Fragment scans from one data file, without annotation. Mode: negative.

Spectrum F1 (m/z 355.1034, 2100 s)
mz, abundance
111.029, 0.05
155.077, 0.07
173.085, 1.00
180.094, 0.03
181.106, 0.08
191.027, 0.90
192.056, 0.07
193.152, 0.03

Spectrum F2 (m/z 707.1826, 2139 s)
mz, abundance
353.149, 1.00

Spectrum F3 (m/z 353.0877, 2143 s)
mz, abundance
135.066, 0.06
173.005, 1.00
174.082, 0.07
179.003, 0.55
180.048, 0.06
191.040, 0.23

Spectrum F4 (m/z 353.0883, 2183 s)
mz, abundance
173.104, 0.03
179.031, 0.05
191.038, 1.00

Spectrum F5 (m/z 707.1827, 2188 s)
mz, abundance
353.164, 1.00

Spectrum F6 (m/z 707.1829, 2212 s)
mz, abundance
353.158, 1.00

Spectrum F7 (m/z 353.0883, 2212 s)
mz, abundance
179.050, 0.04
191.003, 1.00

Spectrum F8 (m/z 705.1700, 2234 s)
mz, abundance
321.058, 0.10
339.174, 0.03
469.221, 0.03
512.472, 0.10
513.240, 1.00
608.454, 0.06

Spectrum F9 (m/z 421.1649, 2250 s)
mz, abundance
277.171, 1.00
375.172, 0.08
377.417, 0.05

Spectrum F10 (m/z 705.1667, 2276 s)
mz, abundance
513.244, 1.00

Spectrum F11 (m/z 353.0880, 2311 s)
mz, abundance
179.096, 0.04
191.022, 1.00

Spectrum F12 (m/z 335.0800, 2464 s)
mz, abundance
134.987, 0.20
161.089, 0.02
178.971, 1.00

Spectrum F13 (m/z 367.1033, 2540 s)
mz, abundance
173.096, 0.02
191.023, 1.00
193.041, 0.05

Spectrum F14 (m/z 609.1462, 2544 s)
mz, abundance
179.026, 0.02
254.987, 0.03
271.154, 0.05
300.171, 0.36
301.119, 1.00
343.207, 0.08
591.398, 0.02

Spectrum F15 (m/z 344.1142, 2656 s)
mz, abundance
326.173, 1.00

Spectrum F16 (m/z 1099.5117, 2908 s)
mz, abundance
826.523, 0.03
901.670, 0.04
1063.585, 1.00
1064.570, 0.18

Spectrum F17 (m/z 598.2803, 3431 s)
mz, abundance
179.014, 0.13
210.130, 0.12
254.128, 0.85
255.189, 0.08
272.124, 1.00
273.191, 0.11
325.358, 0.05
469.341, 0.50
470.402, 0.14
580.386, 0.86
581.388, 0.23

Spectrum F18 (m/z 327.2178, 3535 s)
mz, abundance
137.042, 0.03
155.157, 0.03
171.118, 1.00
172.197, 0.12
177.218, 0.02
193.230, 0.03
200.213, 0.03
201.190, 0.16
209.200, 0.07
211.260, 0.18
212.193, 0.03
221.185, 0.09
229.166, 0.43
230.180, 0.08
239.166, 0.12
247.247, 0.05
273.283, 0.05
289.248, 0.02
291.278, 0.42
292.292, 0.11
307.234, 0.03
309.276, 0.21

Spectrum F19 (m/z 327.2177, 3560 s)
mz, abundance
155.202, 0.05
171.130, 0.71
172.143, 0.08
177.180, 0.03
185.218, 0.03
193.181, 0.05
201.133, 0.07
209.178, 0.16
211.217, 0.53
212.195, 0.09
221.175, 0.20
227.282, 0.03
229.208, 1.00
230.220, 0.14
239.186, 0.21
240.232, 0.04
247.251, 0.09
273.247, 0.08
291.246, 0.72
292.344, 0.16
309.289, 0.27
310.303, 0.06

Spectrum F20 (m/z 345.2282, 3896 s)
mz, abundance
137.115, 0.08
155.098, 0.20
171.076, 1.00
209.119, 0.37
213.235, 0.04
281.097, 0.02
291.321, 0.05
309.297, 0.14
327.312, 0.21

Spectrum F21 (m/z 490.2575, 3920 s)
mz, abundance
293.316, 1.00
454.280, 0.03

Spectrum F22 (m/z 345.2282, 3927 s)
mz, abundance
137.035, 0.06
155.118, 0.16
171.097, 1.00
201.195, 0.03
209.171, 0.05
213.058, 0.04
281.023, 0.14
309.308, 0.14
327.352, 0.24

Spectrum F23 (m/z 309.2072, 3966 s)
mz, abundance
171.177, 0.21
237.261, 0.04
251.272, 0.09
291.279, 1.00

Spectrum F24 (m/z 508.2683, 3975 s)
mz, abundance
214.123, 0.02
293.281, 1.00
490.354, 0.29

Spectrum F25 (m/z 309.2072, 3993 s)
mz, abundance
137.082, 0.02
171.111, 0.21
237.246, 0.04
251.271, 0.08
291.273, 1.00

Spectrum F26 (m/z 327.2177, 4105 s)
mz, abundance
171.202, 0.03
201.236, 0.19
213.124, 0.28
291.331, 0.15
309.264, 1.00

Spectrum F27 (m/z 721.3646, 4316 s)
mz, abundance
397.279, 0.07
675.284, 1.00

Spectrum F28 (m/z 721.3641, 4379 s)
mz, abundance
397.297, 0.06
675.357, 1.00

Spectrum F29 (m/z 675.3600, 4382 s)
mz, abundance
191.087, 0.06
235.132, 0.03
305.231, 0.03
351.144, 0.07
382.324, 0.12
397.228, 0.45
407.423, 0.02
414.398, 0.05
415.279, 0.14
439.349, 0.13
441.369, 0.03
451.409, 0.14
457.372, 0.05
483.442, 1.00

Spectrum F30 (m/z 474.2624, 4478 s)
mz, abundance
277.303, 1.00

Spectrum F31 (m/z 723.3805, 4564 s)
mz, abundance
397.393, 0.06
677.340, 1.00

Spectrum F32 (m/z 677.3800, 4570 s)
mz, abundance
191.159, 0.06
351.176, 0.06
397.339, 0.22
415.351, 0.08
441.425, 0.15
453.390, 0.18
459.488, 0.04
467.377, 0.05
485.320, 1.00

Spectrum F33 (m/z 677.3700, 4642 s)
mz, abundance
191.071, 0.04
351.132, 0.04
397.326, 0.07
409.404, 0.03
415.398, 0.02
441.440, 0.12
453.404, 0.24
459.394, 0.05
467.443, 0.05
485.349, 1.00

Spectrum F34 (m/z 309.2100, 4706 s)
mz, abundance
171.127, 0.03
185.179, 0.02
200.192, 0.03
211.256, 0.03
247.262, 0.46
273.344, 0.05
291.245, 1.00

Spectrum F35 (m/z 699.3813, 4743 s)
mz, abundance
397.198, 0.04
507.407, 0.04
653.320, 1.00
654.343, 0.03

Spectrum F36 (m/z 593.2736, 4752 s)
mz, abundance
223.107, 0.28
241.124, 0.55
259.183, 0.04
277.298, 0.29
315.164, 1.00
333.168, 0.12
502.454, 0.02

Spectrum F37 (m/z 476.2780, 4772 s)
mz, abundance
279.285, 1.00

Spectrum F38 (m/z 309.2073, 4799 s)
mz, abundance
155.088, 0.07
171.168, 0.08
193.124, 0.06
265.319, 0.04
291.292, 1.00

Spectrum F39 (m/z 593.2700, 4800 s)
mz, abundance
223.026, 0.30
241.121, 0.54
259.097, 0.03
315.131, 1.00
333.172, 0.13
413.332, 0.02

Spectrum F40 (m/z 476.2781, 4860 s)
mz, abundance
279.309, 1.00

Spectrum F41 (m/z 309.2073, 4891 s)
mz, abundance
155.079, 0.09
171.222, 0.13
185.135, 0.06
211.220, 0.03
247.311, 0.28
291.273, 1.00

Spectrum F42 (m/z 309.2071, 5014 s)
mz, abundance
155.158, 0.06
171.131, 0.05
193.143, 0.04
265.286, 0.03
291.279, 1.00

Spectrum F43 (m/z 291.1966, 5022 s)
mz, abundance
125.085, 0.09
127.049, 0.03
141.140, 0.02
147.093, 0.04
165.105, 0.04
171.171, 0.18
177.196, 0.02
185.199, 1.00
193.207, 0.08
197.125, 0.18
199.132, 0.05
209.193, 0.11
211.247, 0.02
213.252, 0.04
219.197, 0.02
223.179, 0.04
245.239, 0.04
247.247, 0.40
255.258, 0.03
271.297, 0.02
273.239, 0.95
275.271, 0.06

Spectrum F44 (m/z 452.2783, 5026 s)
mz, abundance
255.300, 1.00

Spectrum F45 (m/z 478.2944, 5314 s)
mz, abundance
281.304, 1.00

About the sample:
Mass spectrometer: LTQ-FT
